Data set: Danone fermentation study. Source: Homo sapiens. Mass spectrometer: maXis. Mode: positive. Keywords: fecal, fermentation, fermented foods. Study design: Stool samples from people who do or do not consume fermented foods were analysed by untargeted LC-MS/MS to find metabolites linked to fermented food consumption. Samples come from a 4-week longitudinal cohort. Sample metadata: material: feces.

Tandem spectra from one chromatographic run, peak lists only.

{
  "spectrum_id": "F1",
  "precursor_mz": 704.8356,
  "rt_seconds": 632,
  "moz": [365.1375, 704.8344, 117.0913, 186.1234, 87.0429, 679.4671, 467.3136, 267.1784, 505.3353, 366.1395, 175.1351, 305.8745, 81.0309, 438.2885, 286.8605, 447.2986, 306.2047, 621.4203, 698.8306, 545.3682, 325.2193, 344.9054],
  "intensity": [100, 54, 37, 33, 30, 27, 25, 22, 21, 20, 20, 20, 19, 18, 16, 14, 14, 14, 14, 14, 14, 13]
}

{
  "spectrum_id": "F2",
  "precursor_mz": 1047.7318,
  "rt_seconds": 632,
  "moz": [1047.7292, 1045.2415, 1045.7478, 1044.7198, 1044.2271, 1024.2168, 737.5046, 795.5472, 1025.1713, 563.3790, 203.1269, 1043.7805, 995.1971, 1023.6918, 1024.7036, 853.5887, 175.1324, 621.4244, 1044.9755, 1027.7306, 969.6617, 623.4255],
  "intensity": [100, 10, 8, 6, 6, 4, 3, 3, 2, 2, 2, 2, 2, 2, 2, 2, 2, 2, 1, 1, 1, 1]
}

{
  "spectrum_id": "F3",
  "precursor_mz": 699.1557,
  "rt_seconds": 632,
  "moz": [117.0907, 87.0422, 273.1852, 505.3344, 81.0289, 621.4196, 560.5265, 186.1239, 267.1770, 99.0809, 438.2793, 429.2811, 496.3160, 496.8402, 525.3569, 200.1181, 409.7688, 337.1088, 447.2831, 679.4542, 695.4718, 175.1347],
  "intensity": [100, 86, 81, 74, 72, 69, 68, 65, 62, 49, 48, 47, 47, 46, 44, 44, 43, 43, 43, 43, 38, 37]
}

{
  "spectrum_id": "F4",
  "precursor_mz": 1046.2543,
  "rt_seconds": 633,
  "moz": [1044.7277, 1046.2473, 1044.2308, 737.4999, 1024.1985, 1023.6964, 87.0420, 563.3772, 679.4632, 1042.2351, 1025.7014, 117.0913, 145.0799, 853.5995, 1024.6968, 337.1031, 969.6783, 959.6337, 621.4153, 912.6221, 99.0861, 331.2393],
  "intensity": [100, 79, 64, 30, 29, 27, 21, 19, 19, 19, 18, 18, 17, 16, 16, 16, 15, 15, 14, 14, 13, 13]
}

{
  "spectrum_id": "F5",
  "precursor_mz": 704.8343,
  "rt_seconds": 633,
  "moz": [365.1358, 704.8313, 679.4649, 496.3344, 233.1733, 267.1776, 447.2973, 525.3488, 621.4228, 117.0915, 247.8317, 699.1594, 467.3152, 175.1315, 305.8695, 157.1222, 215.1468, 563.3720, 680.4652, 325.2188, 429.2777, 331.2084],
  "intensity": [100, 82, 34, 30, 29, 28, 25, 24, 24, 23, 23, 22, 21, 20, 20, 20, 18, 18, 18, 17, 17, 17]
}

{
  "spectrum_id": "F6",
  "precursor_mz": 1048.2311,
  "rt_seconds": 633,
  "moz": [1048.2301, 1046.7052, 1045.7521, 1045.2401, 1046.2614, 1044.2250, 1044.7333, 87.0433, 795.5354, 117.0903, 969.6425, 1024.2040, 1023.6947, 1025.2090, 737.5098, 853.5925, 679.4692, 1046.6124, 1046.3933, 621.4215, 563.3749, 854.5889],
  "intensity": [100, 35, 12, 10, 7, 6, 5, 5, 3, 3, 2, 2, 2, 2, 2, 2, 2, 2, 2, 2, 2, 2]
}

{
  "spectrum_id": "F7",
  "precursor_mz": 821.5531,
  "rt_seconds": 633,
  "moz": [821.5508, 819.8996, 203.1274, 87.0428, 685.4393, 818.5824, 706.4935, 819.2395, 417.2520, 284.2665, 785.5114, 345.2287, 819.6001, 802.8864, 81.0287, 200.1178, 817.6976, 305.8778, 807.8667, 527.4604, 817.2500, 261.1709],
  "intensity": [100, 25, 19, 18, 13, 10, 9, 9, 9, 8, 8, 8, 8, 8, 8, 8, 8, 7, 7, 7, 7, 6]
}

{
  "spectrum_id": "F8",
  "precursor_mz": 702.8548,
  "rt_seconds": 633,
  "moz": [365.1349, 117.0921, 81.0314, 467.3089, 679.4637, 247.8287, 186.1242, 699.9823, 505.3396, 157.1203, 680.4703, 699.4915, 325.2286, 233.1767, 621.4136, 700.4901, 525.3521, 101.0963, 447.2924, 467.8085, 87.0426, 267.1774],
  "intensity": [100, 90, 87, 86, 85, 78, 74, 74, 71, 67, 67, 60, 58, 55, 53, 52, 51, 49, 45, 45, 42, 42]
}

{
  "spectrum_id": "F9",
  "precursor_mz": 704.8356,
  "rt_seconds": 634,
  "moz": [365.1367, 704.8273, 117.0910, 679.4662, 325.2181, 267.1765, 438.2875, 621.4176, 505.3442, 447.2906, 81.0299, 186.1230, 175.1312, 467.3018, 389.2584, 233.1771, 563.3724, 366.1404, 409.2707, 99.0797, 699.4872, 429.2849],
  "intensity": [100, 77, 54, 45, 44, 41, 33, 31, 30, 28, 27, 27, 26, 26, 25, 23, 23, 22, 21, 21, 20, 18]
}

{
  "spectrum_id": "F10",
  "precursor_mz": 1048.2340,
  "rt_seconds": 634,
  "moz": [1048.2323, 1046.7079, 1045.7528, 1045.2368, 1046.2531, 1044.2308, 1044.7412, 621.4153, 1024.2142, 737.5029, 563.3756, 505.3369, 1023.7007, 911.6202, 87.0422, 622.4299, 680.4600, 679.4636, 1046.1870, 117.0918, 447.2970, 795.5558],
  "intensity": [100, 28, 8, 8, 6, 5, 4, 3, 3, 3, 3, 3, 2, 2, 2, 2, 2, 2, 2, 2, 2, 2]
}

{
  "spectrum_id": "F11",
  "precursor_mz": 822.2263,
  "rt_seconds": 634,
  "moz": [822.2232, 820.5677, 820.2364, 819.9026, 87.0442, 706.1511, 313.1941, 806.5552, 802.5358, 819.2502, 399.3206, 806.1743, 819.0966, 81.0314, 685.4396, 687.4354, 417.2485, 683.4460, 818.9183, 659.0153, 140.9594, 203.1293],
  "intensity": [100, 60, 55, 54, 44, 17, 16, 14, 11, 11, 10, 10, 9, 9, 9, 9, 9, 9, 9, 8, 8, 8]
}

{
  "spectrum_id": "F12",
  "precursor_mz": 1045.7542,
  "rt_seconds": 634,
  "moz": [1045.7513, 87.0439, 1044.2257, 621.4213, 795.5512, 853.5883, 563.3842, 1042.7758, 1043.7686, 505.3423, 679.4656, 81.0303, 233.1736, 737.5042, 371.2379, 1023.6954, 911.6339, 1042.2604, 796.5479, 1027.7108, 157.1236, 261.1755],
  "intensity": [100, 57, 46, 34, 22, 20, 19, 18, 17, 17, 17, 16, 14, 14, 14, 13, 12, 12, 12, 11, 11, 11]
}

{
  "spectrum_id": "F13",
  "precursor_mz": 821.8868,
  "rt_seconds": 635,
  "moz": [821.8859, 820.2358, 819.8988, 87.0452, 818.9073, 81.0328, 818.5861, 200.1229, 819.2538, 226.9484, 706.8179, 818.2556, 819.5930, 706.1427, 233.1737, 315.2174, 753.0269, 313.1938, 354.0414, 685.4463, 806.5575, 157.1221],
  "intensity": [100, 32, 18, 17, 10, 9, 8, 6, 6, 6, 6, 6, 6, 5, 5, 5, 4, 4, 4, 4, 4, 4]
}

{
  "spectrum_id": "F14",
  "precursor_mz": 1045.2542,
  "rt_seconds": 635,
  "moz": [1045.2534, 87.0411, 854.6038, 447.2947, 795.5506, 1024.7216, 853.5698, 737.5024, 1043.2594, 175.1323, 796.5540, 912.6351, 500.0867, 505.3193, 679.4604, 1041.2031, 994.8317, 1023.6911, 564.3719, 1043.7028, 389.2539, 1024.2067],
  "intensity": [100, 21, 18, 17, 16, 16, 15, 14, 14, 12, 12, 11, 10, 10, 10, 10, 9, 9, 9, 9, 9, 9]
}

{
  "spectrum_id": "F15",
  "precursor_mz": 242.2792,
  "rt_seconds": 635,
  "moz": [242.2822, 187.0131, 90.9761, 173.0793, 113.1332, 228.8900, 104.0052, 201.0741, 174.9895],
  "intensity": [100, 5, 5, 4, 3, 3, 3, 3, 3]
}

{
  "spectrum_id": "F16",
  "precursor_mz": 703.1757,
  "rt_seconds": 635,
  "moz": [365.1326, 438.2880, 117.0894, 505.3372, 447.2930, 325.2228, 467.3136, 233.1752, 305.8694, 679.4666, 175.1330, 699.4672, 306.2034, 247.8295, 99.0793, 699.9854, 389.2501, 563.3767, 699.9598, 273.1892, 409.2706, 286.8591],
  "intensity": [100, 81, 54, 53, 49, 48, 45, 40, 39, 39, 39, 38, 38, 35, 33, 33, 32, 31, 31, 30, 29, 29]
}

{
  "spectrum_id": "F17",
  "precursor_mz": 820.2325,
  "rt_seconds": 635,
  "moz": [87.0443, 820.2357, 818.5792, 806.8831, 816.0425, 816.5717, 510.3293, 706.4861, 539.3572, 817.6965, 817.2030, 229.1396, 818.2287, 685.4292, 817.0687, 203.1309, 341.2171, 274.8593, 563.3792, 418.2506, 597.3694, 805.7818],
  "intensity": [100, 96, 48, 44, 36, 33, 31, 29, 29, 28, 27, 26, 26, 25, 24, 23, 21, 20, 20, 18, 18, 18]
}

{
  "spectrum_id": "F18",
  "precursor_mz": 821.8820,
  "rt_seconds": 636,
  "moz": [821.8849, 820.2401, 819.8970, 818.9197, 87.0432, 818.5916, 818.2552, 203.1277, 819.5671, 819.2587, 337.0984, 803.5506, 90.9781, 591.3711, 685.4443, 353.8653, 702.5288, 763.6745, 818.6818, 817.6255, 233.1800, 333.2173],
  "intensity": [100, 50, 39, 23, 16, 13, 13, 9, 8, 8, 8, 8, 7, 7, 7, 6, 6, 6, 6, 5, 5, 5]
}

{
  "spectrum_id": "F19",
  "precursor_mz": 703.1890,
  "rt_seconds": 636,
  "moz": [365.1349, 389.2528, 679.4479, 87.0437, 447.2930, 267.1798, 117.0911, 99.0823, 525.3542, 621.4221, 233.1727, 186.1209, 699.9678, 496.3282, 438.7914, 305.8683, 438.2842, 157.1170, 175.1317, 409.7702, 101.0965, 325.2193],
  "intensity": [100, 81, 80, 59, 57, 56, 52, 51, 50, 50, 50, 48, 46, 46, 44, 44, 44, 42, 42, 40, 40, 40]
}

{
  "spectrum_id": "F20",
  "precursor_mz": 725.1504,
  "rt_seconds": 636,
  "moz": [685.4346, 686.4316, 706.4827, 706.8185, 706.1509, 687.4311, 705.8030, 87.0435, 685.5026, 389.2528, 722.5018, 553.1611, 116.0245, 723.5141, 721.5621, 699.7864, 663.4661, 411.2550, 709.9172, 707.1453, 383.9500, 200.1249],
  "intensity": [100, 44, 43, 37, 32, 12, 11, 10, 9, 8, 8, 8, 7, 7, 7, 7, 7, 6, 6, 6, 6, 6]
}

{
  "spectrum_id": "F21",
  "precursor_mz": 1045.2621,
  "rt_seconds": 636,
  "moz": [1045.2496, 117.0902, 737.5050, 621.4232, 795.5564, 1027.7083, 679.4609, 563.3713, 1042.7987, 565.3821, 911.6534, 1043.2798, 255.1572, 505.3325, 680.4766, 157.1031, 564.3389, 1036.7507, 960.1320, 1041.7565, 99.0799, 995.6917],
  "intensity": [100, 38, 24, 22, 19, 19, 19, 18, 17, 16, 15, 14, 12, 12, 12, 12, 11, 11, 10, 10, 10, 9]
}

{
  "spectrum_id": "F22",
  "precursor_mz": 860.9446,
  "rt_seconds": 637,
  "moz": [859.2759, 857.6642, 858.6805, 857.9644, 117.0903, 525.8568, 99.0790, 853.5961, 496.3251, 795.5460, 175.1322, 554.8693, 409.2750, 641.4450, 858.5889, 87.0421, 854.2477, 505.3340, 351.2221, 583.8911, 858.0637, 858.8706],
  "intensity": [100, 34, 28, 26, 22, 22, 20, 19, 17, 17, 14, 14, 13, 13, 13, 12, 12, 12, 12, 12, 12, 12]
}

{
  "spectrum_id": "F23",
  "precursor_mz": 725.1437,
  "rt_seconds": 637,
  "moz": [685.4344, 706.4838, 706.1499, 686.4378, 706.8282, 723.5030, 722.4968, 721.5012, 721.4718, 81.0319, 707.1673, 87.0446, 685.3358, 723.5976, 705.4503, 117.0911, 723.3881, 184.9877, 688.4557, 101.0733, 287.1732, 186.1148],
  "intensity": [100, 40, 38, 25, 21, 13, 13, 11, 10, 9, 9, 9, 8, 7, 7, 7, 6, 6, 6, 6, 6, 6]
}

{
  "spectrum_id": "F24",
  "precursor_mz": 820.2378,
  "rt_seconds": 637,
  "moz": [816.0626, 820.2373, 817.0602, 816.5565, 818.5931, 475.2754, 81.0310, 806.2062, 365.1401, 313.1986, 818.7115, 226.9498, 793.5260, 818.2328, 706.8093, 235.1599, 657.4104, 657.6979, 591.3743, 816.0208, 620.4049, 817.1975],
  "intensity": [100, 72, 51, 43, 41, 33, 31, 30, 28, 27, 27, 23, 23, 23, 22, 22, 22, 22, 21, 20, 19, 19]
}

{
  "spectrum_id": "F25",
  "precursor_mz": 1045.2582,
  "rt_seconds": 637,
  "moz": [1045.2462, 563.3788, 621.4202, 99.0801, 795.5422, 157.1212, 679.4529, 564.3712, 383.2791, 737.4758, 911.6390, 969.6807, 970.6746, 447.3022, 505.3289, 853.5986, 1041.6396, 738.5198, 854.5903, 255.1529, 389.2513, 677.4550],
  "intensity": [100, 47, 34, 31, 31, 28, 28, 27, 25, 25, 25, 22, 22, 21, 21, 21, 21, 20, 20, 19, 18, 18]
}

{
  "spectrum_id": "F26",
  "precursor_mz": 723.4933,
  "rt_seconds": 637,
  "moz": [685.4385, 706.1492, 686.4345, 723.5009, 721.5005, 229.1315, 720.5704, 685.3549, 115.0734, 589.4009, 721.1560, 687.4247, 720.6584, 720.5007, 200.1219, 283.2620, 720.6191, 720.8257, 203.1278, 271.1504, 560.8638, 357.2011],
  "intensity": [100, 19, 17, 16, 16, 9, 9, 9, 8, 8, 8, 8, 8, 7, 7, 7, 7, 7, 7, 7, 7, 6]
}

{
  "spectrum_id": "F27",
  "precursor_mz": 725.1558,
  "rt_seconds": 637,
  "moz": [685.4371, 725.1528, 686.4388, 706.4881, 723.4935, 706.1530, 723.1619, 706.8156, 687.4287, 722.5098, 87.0417, 721.5013, 707.1634, 722.6287, 186.1260, 229.1344, 226.9443, 722.4293, 719.4924, 258.1783, 723.5433, 663.4531],
  "intensity": [100, 63, 46, 28, 24, 19, 16, 12, 11, 11, 9, 9, 9, 9, 7, 7, 6, 6, 6, 5, 5, 5]
}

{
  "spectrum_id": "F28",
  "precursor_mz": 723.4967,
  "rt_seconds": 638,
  "moz": [685.4398, 686.4497, 723.5046, 87.0449, 706.1479, 706.4901, 257.1663, 365.2467, 721.5771, 258.1594, 720.6307, 721.5089, 721.6465, 200.1193, 703.4380, 720.4696, 685.3625, 588.3762, 284.2673, 488.3381, 283.2595, 719.4857],
  "intensity": [100, 62, 41, 36, 20, 16, 13, 12, 12, 11, 11, 11, 11, 11, 10, 10, 9, 9, 8, 8, 8, 8]
}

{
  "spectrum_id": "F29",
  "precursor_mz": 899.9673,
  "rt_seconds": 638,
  "moz": [899.9611, 559.5141, 587.5529, 897.9640, 898.3275, 175.1394, 879.9370, 583.3830, 612.4175, 617.4985, 447.2969, 896.3665, 554.3694, 795.5410, 897.6044, 115.0728, 365.1368, 880.9541, 714.0032, 120.9900, 845.0696, 860.0773],
  "intensity": [100, 18, 13, 10, 7, 6, 6, 6, 5, 5, 5, 5, 5, 5, 5, 5, 5, 4, 4, 4, 4, 4]
}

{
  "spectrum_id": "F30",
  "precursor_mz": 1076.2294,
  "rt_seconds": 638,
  "moz": [1076.2393, 1048.2371, 87.0434, 1073.2483, 1048.7209, 226.9541, 1023.7171, 1073.7439, 765.4813, 1074.2629, 617.1643, 668.7624, 986.0537, 1049.2861, 145.0867, 247.1507, 873.6125, 1049.7535, 737.3545, 1047.7096, 194.8642, 764.9280],
  "intensity": [100, 52, 25, 23, 19, 19, 18, 13, 12, 12, 12, 12, 12, 12, 11, 11, 11, 11, 10, 10, 10, 10]
}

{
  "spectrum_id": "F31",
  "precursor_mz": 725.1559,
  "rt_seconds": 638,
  "moz": [725.1509, 685.4359, 723.4956, 706.1565, 686.4443, 706.4846, 723.1700, 87.0467, 722.5217, 706.8256, 229.1412, 117.0917, 721.8478, 101.0949, 687.4459, 101.0696, 707.1602, 200.1236, 705.9871, 564.3887, 685.3195, 722.1921],
  "intensity": [100, 70, 34, 32, 30, 26, 15, 14, 12, 12, 11, 9, 9, 9, 8, 7, 7, 7, 6, 6, 5, 5]
}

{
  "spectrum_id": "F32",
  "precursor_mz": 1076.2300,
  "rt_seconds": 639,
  "moz": [1076.2421, 1073.2478, 1073.7570, 1074.2607, 1048.7284, 1053.6973, 87.0438, 1048.2206, 1023.7043, 201.1263, 587.5583, 1054.2460, 655.0880, 823.5518, 1046.7062, 1047.7070, 351.2646, 1053.2114, 337.1019, 749.8286, 117.0926, 184.8897],
  "intensity": [100, 30, 19, 14, 10, 10, 8, 8, 7, 6, 6, 6, 6, 6, 6, 6, 5, 5, 5, 5, 5, 5]
}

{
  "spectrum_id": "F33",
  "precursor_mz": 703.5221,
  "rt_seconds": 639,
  "moz": [365.1353, 117.0888, 467.3118, 99.0811, 679.4655, 621.4226, 447.2994, 87.0436, 496.3340, 438.2914, 554.3717, 344.9026, 244.1631, 505.3378, 342.9192, 525.3553, 409.2654, 496.8289, 506.3377, 247.8292, 175.1336, 561.3615],
  "intensity": [100, 66, 57, 50, 50, 49, 48, 44, 41, 41, 41, 40, 40, 38, 36, 36, 35, 35, 35, 34, 32, 32]
}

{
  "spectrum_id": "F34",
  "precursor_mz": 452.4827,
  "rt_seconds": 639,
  "moz": [452.4844, 365.1328, 216.9201, 434.2565, 257.2674, 229.2335, 189.0512, 211.1028, 430.2579, 148.9652, 170.9656, 256.2083, 315.1928, 326.2729, 387.1989, 156.1742, 158.9619, 317.1594, 340.9329, 218.9191, 132.9808, 450.1997],
  "intensity": [100, 22, 11, 11, 10, 10, 8, 7, 6, 6, 6, 6, 6, 6, 6, 5, 5, 5, 5, 5, 5, 5]
}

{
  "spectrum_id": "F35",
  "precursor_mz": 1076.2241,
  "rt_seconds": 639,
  "moz": [1076.2284, 1073.2535, 1073.7472, 1074.2604, 87.0437, 1048.2319, 1053.2037, 1048.7230, 1054.2343, 1053.7155, 1074.0430, 1047.7292, 1047.2158, 507.2599, 101.0975, 559.5253, 203.1209, 377.2560, 1074.5750, 229.1405, 707.1579, 255.1599],
  "intensity": [100, 42, 30, 16, 13, 10, 8, 7, 7, 6, 6, 6, 6, 5, 5, 5, 4, 4, 4, 4, 4, 4]
}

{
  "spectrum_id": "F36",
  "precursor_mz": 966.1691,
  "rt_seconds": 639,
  "moz": [966.1672, 964.1964, 963.1968, 157.1205, 963.6961, 224.9065, 99.0817, 337.1087, 880.6044, 943.1528, 962.6569, 865.3069, 371.2377, 860.9236, 516.8076, 765.4758, 871.7238, 942.6490, 702.4532, 880.9388, 411.9905, 525.0102],
  "intensity": [100, 16, 14, 13, 11, 9, 8, 8, 8, 7, 7, 7, 7, 7, 7, 7, 6, 6, 6, 6, 5, 5]
}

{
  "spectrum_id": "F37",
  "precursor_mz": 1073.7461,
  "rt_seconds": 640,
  "moz": [1073.7468, 87.0438, 1052.7261, 145.0904, 203.1267, 81.0293, 1054.2424, 1053.2318, 337.0963, 1049.2482, 862.8254, 690.4604, 365.1280, 989.6621, 1018.7545, 157.1237, 696.4882, 1067.1007, 1069.3125, 341.1866, 353.2551, 900.6464],
  "intensity": [100, 98, 39, 35, 35, 32, 32, 31, 27, 25, 20, 19, 18, 18, 18, 17, 17, 17, 17, 17, 17, 17]
}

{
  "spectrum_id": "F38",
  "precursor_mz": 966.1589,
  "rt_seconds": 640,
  "moz": [966.1654, 963.6736, 962.2029, 963.2150, 962.1390, 963.1722, 233.1736, 81.0312, 943.1663, 942.6606, 918.0791, 371.2371, 925.5599, 149.0955, 658.9768, 768.3533, 437.2083, 659.4281, 961.7241, 922.6501, 663.0280, 845.0624],
  "intensity": [100, 38, 16, 16, 12, 12, 12, 12, 11, 10, 9, 9, 9, 9, 9, 9, 8, 8, 8, 8, 8, 8]
}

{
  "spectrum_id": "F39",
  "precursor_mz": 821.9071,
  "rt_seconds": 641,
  "moz": [820.2268, 87.0442, 819.8967, 818.5923, 337.1089, 295.8642, 417.2480, 503.2917, 807.2116, 600.3407, 226.9562, 707.1603, 739.6968, 255.1578, 685.4452, 733.0186, 751.5228, 798.5470, 687.5327, 579.7257, 775.5101, 814.9139],
  "intensity": [100, 74, 49, 47, 31, 25, 22, 22, 22, 21, 20, 20, 18, 17, 17, 17, 17, 17, 16, 15, 15, 15]
}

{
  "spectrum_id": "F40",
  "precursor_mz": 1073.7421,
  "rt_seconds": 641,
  "moz": [1073.7468, 87.0440, 200.1202, 1070.7805, 1052.7087, 1071.7300, 1053.7080, 145.0798, 204.1300, 337.0959, 937.6408, 706.1548, 1054.2109, 1053.2324, 1053.1224, 861.9304, 321.2528, 958.3050, 117.0916, 270.1503, 557.3881, 258.1654],
  "intensity": [100, 51, 17, 17, 15, 15, 14, 13, 12, 12, 12, 12, 12, 11, 11, 10, 10, 10, 10, 10, 10, 10]
}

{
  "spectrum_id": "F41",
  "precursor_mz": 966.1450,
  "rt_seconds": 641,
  "moz": [963.1915, 963.6755, 101.0695, 964.1886, 961.6725, 922.6143, 559.5265, 937.2877, 938.6564, 379.1300, 828.4210, 930.3376, 943.1676, 370.2258, 678.5316, 293.1861, 235.1587, 919.2344, 810.0560, 886.1409, 944.2678, 962.8115],
  "intensity": [100, 93, 63, 59, 44, 43, 41, 39, 36, 32, 31, 31, 31, 28, 28, 27, 26, 26, 25, 25, 25, 25]
}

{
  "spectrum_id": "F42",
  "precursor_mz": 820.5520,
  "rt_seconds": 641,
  "moz": [820.5545, 229.1427, 200.1234, 817.5908, 818.2368, 87.0424, 744.6191, 531.3271, 203.1281, 706.1403, 417.2370, 233.1695, 315.1942, 817.5406, 257.8343, 353.2998, 814.5745, 88.0437, 684.4644, 771.5293, 397.9188, 817.2658],
  "intensity": [100, 49, 46, 39, 34, 33, 30, 29, 29, 27, 26, 26, 26, 26, 25, 23, 23, 22, 22, 22, 22, 22]
}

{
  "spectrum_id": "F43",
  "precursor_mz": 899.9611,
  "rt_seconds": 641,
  "moz": [899.9562, 898.3086, 897.9615, 496.3331, 554.3795, 389.2500, 670.4551, 559.5059, 175.1360, 896.3217, 99.0804, 808.5090, 815.5638, 371.2452, 897.6310, 101.0726, 228.1791, 159.1431, 510.2351, 615.4750, 679.4397, 554.8731],
  "intensity": [100, 25, 14, 13, 11, 10, 9, 9, 8, 8, 8, 8, 8, 7, 7, 6, 6, 6, 6, 6, 6, 5]
}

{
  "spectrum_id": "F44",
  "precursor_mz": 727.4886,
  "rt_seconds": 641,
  "moz": [725.1501, 725.4899, 724.8159, 725.8252, 685.4371, 686.4366, 725.5901, 706.4820, 706.8223, 706.1467, 707.1636, 724.1668, 724.5151, 724.9739, 687.4579, 725.0927, 723.8285, 87.0418, 724.2415, 723.6078, 233.1714, 278.1693],
  "intensity": [100, 87, 81, 52, 33, 26, 18, 10, 10, 9, 8, 7, 7, 6, 5, 5, 4, 3, 3, 3, 3, 3]
}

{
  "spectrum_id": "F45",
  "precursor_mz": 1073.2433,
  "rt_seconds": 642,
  "moz": [1073.2495, 87.0439, 1053.2229, 1052.7102, 203.1269, 1024.2241, 417.2481, 365.1354, 1053.7266, 117.0943, 1071.2565, 994.6696, 1054.6992, 242.9313, 1004.5923, 1009.6912, 765.4865, 1017.5737, 346.8773, 1046.6473, 236.1037, 677.3834],
  "intensity": [100, 45, 32, 29, 28, 27, 24, 17, 17, 16, 15, 15, 14, 14, 13, 13, 12, 12, 11, 11, 11, 11]
}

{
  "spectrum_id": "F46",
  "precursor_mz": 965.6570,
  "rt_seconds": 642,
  "moz": [965.6488, 963.6913, 963.1860, 861.2562, 816.0508, 961.1772, 963.5942, 943.1564, 932.6420, 942.6370, 937.1171, 961.6717, 962.8527, 215.1627, 623.3381, 962.7603, 794.5123, 961.1404, 962.1536, 792.5248, 487.3244, 102.0708],
  "intensity": [100, 25, 18, 16, 15, 14, 13, 12, 12, 11, 11, 11, 11, 10, 10, 10, 10, 10, 10, 9, 9, 9]
}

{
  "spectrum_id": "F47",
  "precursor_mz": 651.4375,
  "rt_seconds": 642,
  "moz": [337.1040, 338.1096, 651.4426, 648.4385, 339.1131, 648.1072, 649.4120, 649.4436, 649.3484, 293.9453, 649.5195, 648.3777, 336.7202, 641.4315, 340.1181, 415.9381, 526.3533, 351.2313, 278.9293, 307.7074, 112.0364, 201.0477],
  "intensity": [100, 18, 14, 10, 7, 4, 4, 3, 2, 2, 2, 2, 2, 2, 2, 2, 2, 2, 2, 2, 2, 2]
}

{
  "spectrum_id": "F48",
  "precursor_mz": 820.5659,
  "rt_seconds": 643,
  "moz": [820.5672, 818.9159, 87.0429, 818.2366, 226.9496, 203.1216, 817.0837, 817.5236, 817.6804, 341.1930, 157.1016, 787.0490, 258.1599, 426.3885, 186.1286, 533.3360, 187.0343, 818.5816, 227.9512, 327.7017, 337.1028, 817.5615],
  "intensity": [100, 47, 35, 30, 29, 26, 23, 23, 21, 20, 20, 20, 19, 19, 18, 18, 18, 18, 17, 17, 17, 17]
}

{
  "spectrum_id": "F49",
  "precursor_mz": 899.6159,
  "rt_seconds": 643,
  "moz": [899.6236, 87.0441, 897.6762, 897.9709, 337.1016, 559.5075, 587.5462, 641.9250, 99.0791, 554.3679, 496.3284, 879.6027, 215.1521, 699.4778, 897.6036, 313.7280, 525.3541, 695.0607, 851.5613, 895.1064, 896.6470, 895.6796],
  "intensity": [100, 11, 11, 9, 8, 8, 7, 7, 6, 6, 6, 6, 5, 5, 5, 5, 5, 5, 5, 5, 5, 5]
}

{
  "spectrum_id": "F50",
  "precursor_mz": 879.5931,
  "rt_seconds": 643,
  "moz": [879.5922, 860.9331, 821.8744, 877.7281, 877.9359, 876.3104, 337.1084, 87.0425, 861.2695, 365.1325, 531.0694, 856.0865, 866.8859, 875.2653, 707.4420, 822.2206, 835.5063, 861.6152, 194.1178, 191.0334, 423.2671, 645.5466],
  "intensity": [100, 49, 43, 35, 35, 30, 25, 24, 22, 21, 20, 19, 18, 18, 17, 17, 17, 17, 17, 16, 16, 16]
}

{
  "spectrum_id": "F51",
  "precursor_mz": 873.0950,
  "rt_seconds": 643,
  "moz": [873.0862, 559.5270, 870.6009, 87.0443, 145.0848, 870.1107, 850.0884, 871.1348, 823.5421, 560.5406, 821.8884, 306.1915, 253.1530, 261.1710, 359.2069, 200.1090, 423.2827, 706.1549, 156.1305, 388.8362, 561.5295, 697.0466],
  "intensity": [100, 58, 44, 36, 33, 27, 23, 22, 18, 16, 15, 15, 14, 13, 13, 12, 12, 12, 12, 12, 12, 12]
}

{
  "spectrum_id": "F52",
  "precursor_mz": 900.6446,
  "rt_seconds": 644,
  "moz": [897.9667, 896.6188, 587.5275, 898.3108, 87.0435, 559.5128, 898.6492, 157.1219, 554.3594, 725.1467, 505.3403, 337.1012, 560.5079, 738.8455, 556.8396, 583.9028, 679.4515, 894.4424, 853.6216, 226.9455, 364.2521, 508.3253],
  "intensity": [100, 80, 72, 66, 66, 66, 65, 63, 53, 47, 46, 41, 41, 39, 36, 36, 36, 35, 33, 31, 31, 31]
}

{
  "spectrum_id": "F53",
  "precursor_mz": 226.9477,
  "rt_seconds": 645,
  "moz": [90.9767, 158.9645, 117.9826, 184.9828, 161.9707, 116.9694, 211.1265, 181.9769, 139.9776, 185.0960, 185.2104, 211.0139, 118.0292, 226.9449],
  "intensity": [100, 32, 20, 13, 7, 5, 5, 5, 4, 4, 4, 4, 4, 4]
}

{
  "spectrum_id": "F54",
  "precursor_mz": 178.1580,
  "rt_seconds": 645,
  "moz": [178.1590, 149.1200, 103.1135, 150.1184, 120.0812],
  "intensity": [100, 21, 9, 5, 4]
}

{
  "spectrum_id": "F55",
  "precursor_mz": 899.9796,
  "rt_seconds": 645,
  "moz": [898.3091, 897.6255, 897.9625, 560.5162, 737.5007, 559.5170, 879.6001, 496.3442, 795.5496, 881.6063, 284.8786, 772.8243, 99.0777, 117.0906, 896.9907, 896.6486, 561.3583, 226.9512, 588.5550, 706.4419, 831.2036, 268.9586],
  "intensity": [100, 72, 69, 68, 58, 54, 52, 51, 49, 49, 47, 47, 44, 44, 41, 40, 39, 38, 38, 38, 36, 35]
}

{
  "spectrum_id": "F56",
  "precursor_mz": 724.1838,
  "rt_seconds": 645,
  "moz": [87.0439, 685.4371, 686.4386, 722.5064, 283.2617, 229.1399, 467.3100, 721.8515, 721.5150, 101.0720, 302.2087, 81.0314, 200.1218, 705.4797, 587.5506, 389.2688, 687.4429, 337.1129, 344.9010],
  "intensity": [100, 99, 64, 35, 26, 24, 23, 22, 22, 20, 19, 19, 19, 17, 17, 16, 15, 15, 15]
}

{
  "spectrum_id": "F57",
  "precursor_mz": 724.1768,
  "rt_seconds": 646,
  "moz": [685.4353, 724.1722, 686.4317, 721.5189, 81.0311, 87.0430, 244.1631, 117.0910, 383.2623, 721.8346, 267.1822, 247.8327, 186.1255, 101.0689, 663.4547, 175.1317, 325.2272, 233.1743, 200.1180, 722.5341],
  "intensity": [100, 47, 40, 33, 32, 27, 22, 19, 19, 19, 19, 18, 16, 16, 15, 15, 15, 14, 14, 14]
}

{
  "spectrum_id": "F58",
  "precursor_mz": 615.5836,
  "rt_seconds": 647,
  "moz": [615.5804, 613.4133, 612.4060, 612.9070, 87.0446, 611.8994, 610.8564, 573.3603, 574.3635, 173.0770, 339.0365, 532.3576, 583.4233, 613.8751, 205.0724, 200.1240, 336.0957, 523.2527, 300.0077, 239.0981, 430.9171, 145.0850],
  "intensity": [100, 23, 14, 13, 11, 8, 5, 5, 5, 4, 4, 4, 4, 4, 4, 4, 4, 4, 3, 3, 3, 3]
}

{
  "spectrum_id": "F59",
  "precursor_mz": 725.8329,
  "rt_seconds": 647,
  "moz": [725.8323, 724.1817, 723.8343, 685.4336, 723.5004, 87.0430, 723.1697, 267.1756, 99.0805, 117.0881, 686.4407, 363.9153, 186.1288, 337.1053, 706.4965, 215.1446, 447.2959, 273.1866, 687.4463, 718.5081, 545.3666, 247.8295],
  "intensity": [100, 12, 12, 12, 10, 7, 7, 5, 4, 4, 4, 3, 3, 3, 3, 3, 3, 3, 3, 2, 2, 2]
}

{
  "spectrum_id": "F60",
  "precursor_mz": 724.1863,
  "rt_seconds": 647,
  "moz": [685.4420, 81.0312, 686.4443, 87.0441, 679.4628, 175.1296, 233.1728, 117.0897, 621.4272, 200.1225, 186.1231, 721.4963, 496.3291, 389.2539, 409.2662, 720.4980, 438.2939, 459.3323, 331.2021],
  "intensity": [100, 45, 38, 37, 29, 23, 22, 18, 17, 17, 16, 16, 14, 14, 14, 13, 13, 12, 12]
}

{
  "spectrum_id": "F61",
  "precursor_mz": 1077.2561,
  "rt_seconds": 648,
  "moz": [1077.2461, 1075.7274, 1074.2584, 1073.7627, 1075.6552, 1073.2362, 1074.7686, 1053.7291, 1052.7174, 1075.2881, 1075.1530, 87.0433, 1074.5403, 1053.2377, 679.4775, 289.1871, 990.6786, 363.8998, 563.3815, 649.3989, 611.9067, 979.6586],
  "intensity": [100, 90, 22, 18, 14, 13, 10, 7, 7, 7, 5, 5, 4, 4, 3, 3, 3, 3, 3, 3, 3, 3]
}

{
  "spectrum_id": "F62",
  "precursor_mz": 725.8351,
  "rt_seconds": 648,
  "moz": [725.8339, 685.4336, 723.8385, 724.1823, 723.1646, 723.5005, 87.0442, 117.0903, 686.4457, 99.0795, 389.2477, 305.8714, 175.1328, 247.8307, 718.5054, 244.1684, 273.1879, 267.1787, 325.2200, 467.3116, 344.9084, 313.2001],
  "intensity": [100, 12, 11, 10, 9, 8, 6, 6, 5, 4, 3, 3, 3, 3, 3, 3, 2, 2, 2, 2, 2, 2]
}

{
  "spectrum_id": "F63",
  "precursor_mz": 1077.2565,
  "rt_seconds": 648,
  "moz": [1077.2498, 1075.7314, 1073.2488, 1074.7632, 1075.2731, 1073.7507, 1074.2644, 1053.7314, 1053.2350, 87.0441, 1048.2468, 1075.5608, 389.2607, 291.2198, 117.0861, 203.1277, 1073.5511, 226.9483, 448.3050, 157.1211, 1027.7180, 679.4540],
  "intensity": [100, 59, 12, 12, 11, 9, 7, 6, 6, 4, 3, 3, 3, 3, 3, 3, 3, 2, 2, 2, 2, 2]
}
